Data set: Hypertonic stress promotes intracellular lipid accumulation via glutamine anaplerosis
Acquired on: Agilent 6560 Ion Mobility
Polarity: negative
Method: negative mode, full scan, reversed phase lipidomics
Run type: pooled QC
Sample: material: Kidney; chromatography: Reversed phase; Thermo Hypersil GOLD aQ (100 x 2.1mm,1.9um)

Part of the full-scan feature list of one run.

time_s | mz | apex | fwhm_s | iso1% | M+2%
1023 | 917.8888 | 1.3e4 | 14 | 67 | -
1023 | 1141.0785 | 9.2e3 | 370 | - | -
1023 | 1133.0743 | 9.1e3 | 359 | - | -
1023 | 185.0816 | 8.6e3 | 7 | - | -
1024 | 966.7892 | 2.4e4 | 8 | 62 | -
1024 | 280.9944 | 2.0e4 | 94 | - | -
1024 | 180.9906 | 1.4e4 | 442 | - | -
1024 | 567.0259 | 1.4e4 | 447 | - | -
1024 | 491.0196 | 1.4e4 | 449 | - | -
1024 | 257.0032 | 1.4e4 | 177 | - | -
1024 | 260.9966 | 8.9e3 | 11 | - | -
1024 | 1203.0817 | 8.8e3 | 35 | - | -
1024 | 1171.0798 | 8.4e3 | 73 | - | -
1025 | 501.0223 | 1.7e4 | 447 | - | -
1025 | 663.0346 | 1.4e4 | 447 | - | -
1025 | 694.9587 | 1.3e4 | 89 | - | -
1025 | 975.0626 | 1.2e4 | 440 | - | -
1025 | 943.7182 | 1.0e4 | 17 | - | -
1025 | 842.5928 | 8.0e3 | 9 | - | -
1026 | 339.0073 | 2.0e4 | 444 | - | -
1026 | 267.0057 | 1.1e4 | 8 | - | -
1027 | 807.0486 | 1.6e4 | 449 | - | -
1027 | 723.0411 | 1.4e4 | 447 | - | -
1027 | 879.0551 | 1.3e4 | 498 | - | -
1027 | 229.0073 | 8.1e3 | 16 | - | -
1028 | 481.0073 | 1.5e4 | 56 | - | -
1028 | 645.0297 | 1.5e4 | 134 | - | -
1028 | 919.0576 | 1.2e4 | 439 | - | -
1028 | 252.9909 | 8.8e3 | 7 | - | -
1028 | 1185.0826 | 7.9e3 | 37 | - | -
1029 | 942.7132 | 1.7e4 | 23 | - | -
1029 | 757.0444 | 1.5e4 | 439 | - | -
1029 | 481.0114 | 1.3e4 | 6 | - | -
1029 | 271.0055 | 1.1e4 | 21 | - | -
1029 | 994.9367 | 8.9e3 | 17 | - | -
1029 | 1191.0802 | 8.3e3 | 19 | - | -
1029 | 1219.0848 | 8.1e3 | 15 | - | -
1029 | 1153.0780 | 8.0e3 | 26 | - | -
1029 | 630.9636 | 8.0e3 | 9 | - | -
1029 | 1179.0775 | 7.7e3 | 33 | - | -
1030 | 887.7219 | 1.6e4 | 27 | 58 | -
1030 | 305.0054 | 1.4e4 | 30 | - | -
1030 | 631.0303 | 1.3e4 | 14 | - | -
1030 | 811.0493 | 1.3e4 | 451 | - | -
1030 | 833.0510 | 1.3e4 | 435 | - | -
1030 | 315.0064 | 1.2e4 | 37 | - | -
1030 | 1394.9143 | 9.8e3 | 25 | - | -
1030 | 1127.0766 | 9.4e3 | 371 | - | -
1030 | 234.9995 | 8.9e3 | 21 | - | -
1031 | 900.7058 | 2.6e4 | 31 | - | -
1031 | 733.0424 | 1.4e4 | 447 | - | -
1031 | 968.8028 | 1.4e4 | 10 | 70 | -
1031 | 239.0595 | 1.4e4 | 5 | - | -
1031 | 1400.9619 | 9.5e3 | 10 | - | -
1032 | 843.8534 | 2.6e4 | 22 | 63 | -
1032 | 1010.8155 | 2.2e4 | 7 | 64 | -
1032 | 294.9970 | 1.4e4 | 35 | - | -
1032 | 1165.0766 | 8.1e3 | 14 | - | -
1033 | 573.0286 | 1.4e4 | 448 | - | -
1033 | 755.0442 | 1.4e4 | 451 | - | -
1033 | 745.0407 | 1.3e4 | 234 | - | -
1035 | 439.0146 | 1.4e4 | 287 | - | -
1035 | 759.0437 | 1.3e4 | 434 | - | -
1035 | 254.9946 | 1.3e4 | 13 | - | -
1035 | 264.9957 | 1.3e4 | 12 | - | -
1035 | 266.9977 | 1.2e4 | 6 | - | -
1035 | 1103.0717 | 1.0e4 | 383 | - | -
1035 | 1093.0712 | 9.7e3 | 383 | - | -
1035 | 185.0277 | 7.8e3 | 9 | - | -
1036 | 681.0355 | 1.4e4 | 450 | - | -
1036 | 901.7096 | 1.4e4 | 31 | - | -
1036 | 790.5879 | 8.8e3 | 9 | - | -
1036 | 1121.0738 | 8.8e3 | 383 | - | -
1037 | 873.8631 | 1.6e4 | 12 | - | -
1037 | 577.0280 | 1.5e4 | 450 | - | -
1037 | 1345.9171 | 1.4e4 | 21 | 81 | -
1037 | 263.0027 | 1.2e4 | 17 | - | -
1037 | 969.0621 | 1.1e4 | 438 | - | -
1037 | 292.9990 | 1.1e4 | 18 | - | -
1037 | 186.9995 | 1.0e4 | 54 | - | -
1037 | 218.9970 | 1.0e4 | 13 | - | -
1037 | 1205.0810 | 7.9e3 | 22 | - | -
1038 | 603.0319 | 1.3e4 | 146 | - | -
1038 | 261.0004 | 9.5e3 | 13 | - | -
1038 | 845.8544 | 8.0e3 | 6 | - | -
1039 | 431.0026 | 1.5e4 | 34 | - | -
1039 | 511.0239 | 1.5e4 | 450 | - | -
1039 | 713.0405 | 1.4e4 | 132 | - | -
1039 | 474.2856 | 1.2e4 | 178 | - | -
1039 | 994.9374 | 9.0e3 | 4 | - | -
1040 | 749.0449 | 1.3e4 | 449 | - | -
1041 | 661.6865 | 1.7e4 | 24 | 49 | -
1041 | 874.8658 | 1.0e4 | 9 | - | -
1041 | 252.9908 | 1.0e4 | 40 | - | -
1042 | 1025.8234 | 1.4e4 | 6 | 71 | -
1042 | 849.0535 | 1.3e4 | 453 | - | -
1042 | 357.1905 | 8.4e3 | 14 | - | -
1043 | 111.0450 | 8.3e3 | 16 | - | -
1043 | 355.2849 | 8.1e3 | 9 | - | -
1044 | 327.2533 | 8.6e3 | 5 | - | -
1045 | 273.1342 | 1.5e4 | 460 | - | -
1045 | 229.1441 | 1.2e4 | 343 | - | -
1045 | 285.2065 | 1.1e4 | 36 | - | -
1045 | 1475.9966 | 1.0e4 | 18 | - | -
1046 | 1449.9775 | 2.4e4 | 36 | 88 | -
1046 | 243.1232 | 1.0e4 | 5 | - | -
1046 | 313.2379 | 9.3e3 | 14 | - | -
1046 | 317.1603 | 8.3e3 | 15 | - | -
1047 | 369.1933 | 8.4e3 | 9 | - | -
1048 | 239.0594 | 2.2e4 | 6 | - | -
1048 | 313.0784 | 1.7e4 | 6 | - | -
1048 | 165.0406 | 1.4e4 | 5 | - | -
1048 | 273.0147 | 1.1e4 | 16 | - | -
1048 | 1477.0022 | 9.1e3 | 14 | - | -
1049 | 675.6995 | 1.3e4 | 37 | - | -
1049 | 241.0097 | 1.0e4 | 9 | - | -
1049 | 329.1606 | 9.4e3 | 24 | - | -
1050 | 337.0081 | 1.3e4 | 31 | - | -
1051 | 848.6741 | 2.2e4 | 46 | - | -
1051 | 744.9554 | 1.3e4 | 141 | - | -
1051 | 387.2023 | 9.8e3 | 6 | - | -
1051 | 1385.9481 | 9.7e3 | 13 | 90 | -
1051 | 1143.0781 | 9.0e3 | 382 | - | -
1051 | 1189.0819 | 8.4e3 | 226 | - | -
1052 | 431.0042 | 1.5e4 | 30 | - | -
1052 | 264.9914 | 1.3e4 | 81 | - | -
1052 | 897.0564 | 1.2e4 | 448 | - | -
1052 | 266.9879 | 1.1e4 | 14 | - | -
1052 | 251.0017 | 1.1e4 | 45 | - | -
1052 | 1097.0734 | 9.3e3 | 340 | - | -
1052 | 373.1864 | 8.7e3 | 22 | - | -
1052 | 210.9994 | 8.3e3 | 7 | - | -
1053 | 230.9883 | 1.9e4 | 36 | - | -
1053 | 844.9473 | 1.7e4 | 141 | - | -
1053 | 699.0397 | 1.4e4 | 447 | - | -
1053 | 911.0581 | 1.2e4 | 447 | - | -
1053 | 305.0198 | 1.0e4 | 6 | - | -
1053 | 1195.0804 | 8.3e3 | 19 | - | -
1053 | 299.1498 | 8.0e3 | 14 | - | -
1054 | 413.0124 | 1.7e4 | 443 | - | -
1054 | 794.9517 | 1.6e4 | 128 | - | -
1054 | 507.0224 | 1.4e4 | 448 | - | -
1054 | 1044.9354 | 1.4e4 | 151 | - | -
1054 | 829.0511 | 1.3e4 | 452 | - | -
1054 | 821.0501 | 1.3e4 | 452 | - | -
1054 | 847.0521 | 1.3e4 | 381 | - | -
1054 | 865.0539 | 1.3e4 | 449 | - | -
1054 | 304.9976 | 1.3e4 | 6 | - | -
1054 | 873.0537 | 1.2e4 | 395 | - | -
1054 | 977.0633 | 1.1e4 | 451 | - | -
1054 | 1119.0730 | 1.0e4 | 387 | - | -
1054 | 644.9615 | 9.9e3 | 27 | - | -
1054 | 1079.0705 | 9.8e3 | 365 | - | -
1054 | 260.9990 | 9.7e3 | 19 | - | -
1055 | 447.0187 | 1.6e4 | 445 | - | -
1055 | 244.9916 | 1.6e4 | 5 | - | -
1055 | 509.0233 | 1.5e4 | 166 | - | -
1055 | 493.0221 | 1.4e4 | 449 | - | -
1055 | 765.0454 | 1.4e4 | 454 | - | -
1055 | 855.0485 | 1.2e4 | 8 | - | -
1055 | 967.0618 | 1.1e4 | 443 | - | -
1055 | 1089.0698 | 9.9e3 | 391 | - | -
1055 | 270.9987 | 9.7e3 | 31 | - | -
1055 | 1175.0801 | 8.4e3 | 142 | - | -
1056 | 659.0352 | 1.6e4 | 446 | - | -
1056 | 299.0014 | 1.5e4 | 49 | - | -
1056 | 737.0431 | 1.4e4 | 445 | - | -
1056 | 321.0079 | 1.4e4 | 125 | - | -
1056 | 793.0474 | 1.4e4 | 448 | - | -
1056 | 717.0424 | 1.3e4 | 448 | - | -
1056 | 635.0342 | 1.3e4 | 449 | - | -
1056 | 935.0593 | 1.1e4 | 446 | - | -
1056 | 712.4873 | 9.7e3 | 9 | - | -
1056 | 959.9366 | 8.4e3 | 7 | - | -
1056 | 1151.0765 | 8.3e3 | 25 | - | -
1056 | 1165.0794 | 7.8e3 | 10 | - | -
1057 | 349.0068 | 1.4e4 | 113 | - | -
1057 | 699.4798 | 1.4e4 | 25 | 87 | -
1057 | 297.0018 | 1.3e4 | 165 | - | -
1057 | 645.0282 | 1.3e4 | 20 | - | -
1057 | 895.0556 | 1.3e4 | 445 | - | -
1057 | 849.6784 | 1.3e4 | 38 | - | -
1057 | 1144.9279 | 1.2e4 | 156 | - | -
1057 | 929.0583 | 1.2e4 | 456 | - | -
1057 | 917.0580 | 1.2e4 | 437 | - | -
1057 | 263.0024 | 1.2e4 | 21 | - | -
1057 | 1101.0727 | 9.4e3 | 389 | - | -
1057 | 630.9633 | 8.9e3 | 13 | - | -
1057 | 1135.0755 | 8.7e3 | 373 | - | -
1057 | 1203.0859 | 8.6e3 | 30 | - | -
1058 | 1447.9606 | 1.6e4 | 20 | 85 | -
1058 | 311.0050 | 1.0e4 | 31 | - | -
1058 | 1041.0684 | 9.8e3 | 390 | - | -
1058 | 233.0040 | 9.0e3 | 27 | - | -
1058 | 1173.0811 | 8.7e3 | 246 | - | -
1059 | 531.0150 | 1.5e4 | 150 | - | -
1059 | 523.0220 | 1.4e4 | 428 | - | -
1059 | 867.0546 | 1.2e4 | 447 | - | -
1059 | 457.0200 | 1.2e4 | 11 | - | -
1059 | 327.0020 | 1.1e4 | 7 | - | -
